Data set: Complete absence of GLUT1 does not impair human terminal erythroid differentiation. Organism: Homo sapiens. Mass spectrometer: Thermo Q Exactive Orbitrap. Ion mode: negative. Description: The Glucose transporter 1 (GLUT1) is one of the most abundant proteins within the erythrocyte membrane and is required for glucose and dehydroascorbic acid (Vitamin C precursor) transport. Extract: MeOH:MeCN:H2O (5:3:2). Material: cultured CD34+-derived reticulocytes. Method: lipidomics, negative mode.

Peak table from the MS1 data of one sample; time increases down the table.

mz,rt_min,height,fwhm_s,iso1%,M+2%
1121.6449,2.48,1.2e5,3,57,27
836.4806,2.48,1.1e5,4,-,-
441.1953,2.48,1.0e5,3,-,-
670.4044,2.48,9.7e4,5,-,-
449.2546,2.48,8.6e4,4,-,-
685.3960,2.48,6.4e4,5,45,-
525.3222,2.48,3.9e4,6,-,-
748.3917,2.48,3.1e4,7,-,-
425.3277,2.48,1.7e4,6,-,-
285.2072,2.48,1.5e4,8,-,-
752.4714,2.48,1.5e4,3,-,-
447.0640,2.49,1.5e5,3,41,25
556.3042,2.49,1.0e5,3,-,-
1065.6527,2.49,9.4e4,3,-,-
225.0070,2.49,8.2e4,3,-,-
694.4302,2.49,8.0e4,3,25,-
673.3957,2.49,8.0e4,4,53,-
437.2674,2.49,7.8e4,3,-,-
494.3250,2.49,7.2e4,5,27,-
664.3833,2.49,6.8e4,7,-,-
597.3431,2.49,6.8e4,3,-,-
566.3474,2.49,6.7e4,3,-,-
736.3913,2.49,4.0e4,3,-,-
622.3729,2.49,3.0e4,5,-,-
182.9205,2.49,1.6e4,10,-,-
260.1655,2.49,1.6e4,6,-,-
457.3173,2.50,1.5e5,3,30,-
509.3274,2.50,1.5e5,3,30,-
327.2538,2.50,9.1e4,4,-,-
650.4049,2.50,3.2e4,4,-,-
613.3943,2.50,2.8e4,4,-,-
602.3472,2.50,2.6e4,4,-,-
679.4025,2.50,1.8e4,7,-,-
225.1492,2.50,1.6e4,3,-,-
294.1792,2.50,1.6e4,8,-,-
678.4353,2.51,1.5e5,5,37,-
438.2997,2.51,1.2e5,2,-,-
419.2568,2.51,9.0e4,2,-,-
675.4111,2.51,7.2e4,3,45,-
481.2995,2.51,6.3e4,3,-,-
534.3204,2.51,5.8e4,2,-,-
766.4877,2.51,3.0e4,9,-,-
746.4253,2.51,2.0e4,8,-,-
179.0553,2.51,1.6e4,4,-,-
627.3903,2.52,8.7e4,2,40,-
306.1348,2.52,7.2e4,3,-,-
647.3804,2.52,5.1e4,2,-,-
710.3752,2.52,4.5e4,2,-,-
648.3868,2.52,4.0e4,3,-,-
406.2727,2.52,3.8e4,18,-,-
852.5620,2.52,3.1e4,2,-,-
890.5045,2.52,2.3e4,6,-,-
156.0656,2.52,1.7e4,4,-,-
745.1388,2.52,1.3e4,4,-,-
194.0816,2.52,1.2e4,2,-,-
564.3673,2.52,7.5e4,4,28,-
466.2940,2.52,5.6e4,3,-,-
501.3659,2.52,5.4e4,2,-,-
492.3454,2.52,5.3e4,3,-,-
678.3995,2.52,4.6e4,7,-,-
389.2701,2.52,2.8e4,3,-,-
335.2207,2.52,2.8e4,4,-,-
815.5113,2.52,2.7e4,2,-,-
700.3830,2.52,2.5e4,4,-,-
438.3701,2.52,2.4e4,2,-,-
498.3911,2.52,2.1e4,2,-,-
790.4505,2.52,1.9e4,2,-,-
820.4996,2.52,1.6e4,2,-,-
202.0288,2.52,1.5e4,4,-,-
127.0500,2.52,1.4e4,4,-,-
592.3623,2.53,1.1e5,2,27,-
594.3782,2.53,1.0e5,3,31,-
690.3985,2.53,3.4e4,4,-,-
780.4685,2.53,3.4e4,2,-,-
720.4459,2.53,2.9e4,5,-,-
752.4368,2.53,2.9e4,2,-,-
183.0039,2.53,2.1e4,58,-,-
690.4332,2.53,1.7e4,3,-,-
214.1444,2.53,1.5e4,3,-,-
168.8353,2.53,1.4e4,3,-,-
325.0785,2.54,1.0e5,3,-,-
504.3097,2.54,5.5e4,4,-,-
704.4128,2.54,3.5e4,3,-,-
554.3249,2.54,3.2e4,3,-,-
548.3371,2.54,2.3e4,2,-,-
165.8363,2.54,2.1e4,10,-,-
829.3843,2.55,1.3e5,3,57,-
753.4346,2.55,9.9e4,2,43,-
560.3342,2.55,8.0e4,6,-,-
486.3802,2.55,5.7e4,3,-,-
552.3673,2.55,5.1e4,4,-,-
651.3901,2.55,4.9e4,3,67,-
537.3586,2.55,3.8e4,2,-,-
705.3777,2.55,3.5e4,2,-,-
211.9461,2.55,1.8e4,4,-,-
788.4713,2.55,1.6e4,3,-,-
163.0603,2.55,1.3e4,2,-,-
464.3155,2.55,1.4e5,3,35,-
524.3512,2.55,9.3e4,3,-,-
836.5660,2.55,7.9e4,4,50,-
